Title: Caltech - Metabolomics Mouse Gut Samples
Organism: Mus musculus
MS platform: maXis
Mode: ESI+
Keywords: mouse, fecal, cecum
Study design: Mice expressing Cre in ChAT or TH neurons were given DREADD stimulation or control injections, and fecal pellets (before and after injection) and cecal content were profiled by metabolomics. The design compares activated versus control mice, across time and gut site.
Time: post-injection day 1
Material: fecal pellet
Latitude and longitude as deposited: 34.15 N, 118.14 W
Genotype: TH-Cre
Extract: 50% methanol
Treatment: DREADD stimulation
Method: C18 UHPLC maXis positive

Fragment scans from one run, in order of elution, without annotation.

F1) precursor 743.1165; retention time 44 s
105.072	15
122.097	20
540.013	4
622.030	100
623.038	19
624.029	5

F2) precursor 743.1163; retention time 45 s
105.072	14
122.097	19
540.027	6
621.940	3
622.031	100
623.036	19

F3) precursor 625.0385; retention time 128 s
393.973	3
455.988	2
475.996	3
477.990	5
540.007	11
558.016	4
622.029	100
623.032	21

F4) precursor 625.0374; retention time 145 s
393.971	2
455.989	2
475.996	2
477.992	4
540.008	11
558.019	3
622.029	100
623.032	18

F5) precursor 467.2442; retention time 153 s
191.118	10
237.051	4
250.198	5
296.163	5
318.216	6
362.210	20
423.263	10
425.241	12
467.251	100

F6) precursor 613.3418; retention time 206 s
84.084	10
86.098	5
116.070	5
120.083	9
397.206	9
613.343	100

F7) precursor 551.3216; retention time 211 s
146.082	19
191.072	10
248.134	6
249.141	4
259.163	11
263.138	10
287.164	5
551.323	100

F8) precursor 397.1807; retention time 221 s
148.079	12
150.095	2
163.102	3
173.087	2
176.108	14
177.115	3
188.114	3
190.121	3
192.139	21
193.140	3
216.141	14
217.142	3
234.151	100
235.155	12

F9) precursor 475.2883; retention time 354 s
157.104	1
417.284	19
418.289	6
475.290	100

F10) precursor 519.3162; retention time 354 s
461.313	17
462.310	3
519.314	100

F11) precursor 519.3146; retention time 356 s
335.900	2
461.311	17
462.311	4
519.314	100

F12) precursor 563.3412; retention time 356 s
505.338	10
506.339	3
563.341	100
